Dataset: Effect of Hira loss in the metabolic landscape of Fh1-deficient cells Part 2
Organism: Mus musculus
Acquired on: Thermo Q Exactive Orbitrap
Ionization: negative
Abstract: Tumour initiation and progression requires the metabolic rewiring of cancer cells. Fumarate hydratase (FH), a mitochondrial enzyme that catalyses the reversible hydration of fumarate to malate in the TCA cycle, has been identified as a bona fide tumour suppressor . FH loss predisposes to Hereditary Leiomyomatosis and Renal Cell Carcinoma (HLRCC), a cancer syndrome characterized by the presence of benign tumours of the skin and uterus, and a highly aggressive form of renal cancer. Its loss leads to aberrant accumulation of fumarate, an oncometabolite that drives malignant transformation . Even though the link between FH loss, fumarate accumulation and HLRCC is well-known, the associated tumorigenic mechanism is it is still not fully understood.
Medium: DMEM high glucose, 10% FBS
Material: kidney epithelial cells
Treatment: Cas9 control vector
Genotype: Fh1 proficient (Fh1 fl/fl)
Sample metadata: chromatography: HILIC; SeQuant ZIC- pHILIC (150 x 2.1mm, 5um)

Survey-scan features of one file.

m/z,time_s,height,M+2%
95.980,637,8.6e4,-
488.182,637,8.5e4,-
229.044,637,8.4e4,-
91.040,638,2.6e5,-
179.056,638,1.5e5,-
334.106,639,2.8e5,-
175.061,639,2.4e5,-
206.047,639,1.4e5,-
173.082,639,9.6e4,-
170.102,639,8.3e4,-
686.101,641,4.3e5,-
264.109,641,1.0e5,-
155.071,641,1.0e5,-
199.098,641,1.0e5,-
875.208,641,9.9e4,-
172.958,641,9.1e4,-
897.190,641,8.9e4,-
194.082,641,8.4e4,-
309.109,642,8.3e5,-
72.009,642,4.2e5,-
156.067,642,2.8e5,-
159.066,642,2.6e5,-
209.013,642,2.5e5,-
241.145,642,2.5e5,-
244.119,642,1.8e5,-
226.109,642,1.5e5,-
303.145,642,1.4e5,-
170.082,642,1.3e5,-
174.077,642,1.2e5,-
243.088,642,1.1e5,-
185.046,642,9.3e4,-
244.067,642,9.1e4,-
229.072,642,8.1e4,-
321.131,643,7.0e5,-
285.135,643,6.4e5,-
293.176,643,5.8e5,-
184.061,643,3.8e5,-
238.109,643,3.7e5,-
331.556,643,3.5e5,-
116.929,643,3.4e5,-
404.189,643,3.1e5,-
278.001,643,3.0e5,-
164.035,643,3.0e5,-
242.104,643,2.3e5,-
294.101,643,2.0e5,-
259.057,643,2.0e5,-
217.049,643,1.9e5,-
216.088,643,1.8e5,-
215.033,643,1.8e5,-
201.077,643,1.7e5,-
215.093,643,1.5e5,-
293.079,643,1.5e5,-
154.037,643,1.5e5,-
189.041,643,1.3e5,-
227.093,643,1.3e5,-
302.055,643,1.2e5,-
307.034,643,1.1e5,-
444.199,643,1.1e5,-
250.105,643,9.5e4,-
223.109,643,9.0e4,-
200.023,643,8.8e4,-
144.028,643,8.7e4,-
242.052,643,8.3e4,-
132.030,643,8.3e4,-
284.099,645,9.7e5,-
231.060,645,5.4e5,-
188.093,645,4.7e5,-
115.040,645,4.4e5,-
139.007,645,3.1e5,-
115.921,645,3.0e5,-
329.124,645,2.7e5,-
194.906,645,2.3e5,-
331.072,645,2.3e5,-
80.917,645,2.3e5,-
215.056,645,2.0e5,-
223.028,645,1.7e5,-
277.050,645,1.7e5,-
359.122,645,1.5e5,-
111.009,645,1.3e5,-
808.174,645,1.2e5,-
219.164,645,1.1e5,-
262.145,645,1.1e5,-
386.183,645,1.0e5,-
166.018,645,1.0e5,-
404.105,645,1.0e5,-
90.971,645,9.5e4,-
203.056,645,9.3e4,-
434.135,645,9.0e4,-
286.115,646,9.2e5,-
217.064,646,8.6e5,-
315.124,646,4.6e5,-
324.094,646,3.9e5,-
157.051,646,3.6e5,-
446.152,646,3.0e5,-
209.078,646,2.9e5,-
145.051,646,2.5e5,-
421.158,646,2.4e5,-
873.191,646,2.1e5,-
78.919,646,2.0e5,-
105.032,646,2.0e5,-
216.067,646,1.9e5,-
333.060,646,1.9e5,-
789.127,646,1.8e5,-
310.130,646,1.7e5,-
142.051,646,1.6e5,-
102.020,646,1.4e5,-
342.168,646,1.2e5,-
211.001,646,1.2e5,-
265.148,646,1.2e5,-
455.084,646,1.0e5,-
245.103,646,9.3e4,-
244.171,646,9.2e4,-
653.141,647,4.0e5,-
767.146,647,3.0e5,-
299.100,647,2.9e5,-
243.028,647,2.7e5,-
199.073,647,2.3e5,-
801.835,647,1.6e5,-
539.147,647,1.5e5,-
593.145,647,1.3e5,-
326.125,647,1.2e5,-
155.083,647,8.2e4,-
328.059,648,9.1e5,-
304.061,648,4.1e5,-
288.066,648,2.5e5,-
404.055,648,2.3e5,-
431.092,648,1.6e5,-
684.084,648,1.5e5,-
548.097,648,1.3e5,-
170.046,648,1.3e5,-
307.167,648,1.0e5,-
143.045,648,8.7e4,-
272.089,650,1.0e6,-
245.078,650,7.7e5,-
76.521,650,4.5e5,-
386.004,650,3.5e5,-
406.002,650,3.2e5,-
152.002,650,3.2e5,-
123.902,650,2.5e5,-
173.045,650,2.3e5,-
241.012,650,1.1e5,-
359.169,650,1.1e5,-
248.024,650,9.2e4,-
137.001,650,8.1e4,-
305.045,651,5.0e5,-
388.001,651,3.2e5,-
321.088,651,2.9e5,-
246.062,651,1.7e5,-
254.079,651,1.3e5,-
73.569,651,1.2e5,-
73.570,651,1.1e5,-
338.067,651,1.1e5,-
143.046,651,1.0e5,-
228.099,651,9.3e4,-
262.087,651,8.6e4,-
635.144,652,6.3e5,-
306.101,652,3.9e5,-
343.995,652,2.7e5,-
824.250,652,1.6e5,-
96.978,652,9.2e4,-
581.189,652,8.3e4,-
169.066,653,1.2e5,-
80.965,654,4.3e5,-
877.159,654,1.8e5,-
831.138,654,1.4e5,-
162.049,654,1.2e5,-
93.019,654,1.2e5,-
732.221,654,1.1e5,-
145.997,656,5.6e5,-
295.094,656,4.9e5,-
543.115,656,4.5e5,-
225.100,656,3.8e5,-
418.070,656,2.6e5,-
78.959,656,2.1e5,-
99.045,656,2.0e5,-
239.060,656,2.0e5,-
254.062,656,1.7e5,-
128.029,656,1.5e5,-
146.068,657,6.6e5,-
146.036,657,5.9e5,-
361.102,657,5.4e5,-
429.105,657,3.1e5,-
249.171,657,2.9e5,-
425.137,657,2.6e5,-
245.971,657,2.5e5,-
188.963,657,1.9e5,-
129.020,658,5.7e5,-
110.985,658,5.3e5,-
96.009,658,5.0e5,-
475.113,658,4.0e5,-
258.039,658,3.1e5,-
100.041,658,2.2e5,-
168.028,659,9.1e5,-
121.041,659,4.0e5,-
257.078,659,2.7e5,-
183.971,659,1.6e5,-
335.075,661,7.8e5,-
383.084,661,4.7e5,-
244.023,661,1.9e5,-
146.065,662,7.6e5,-
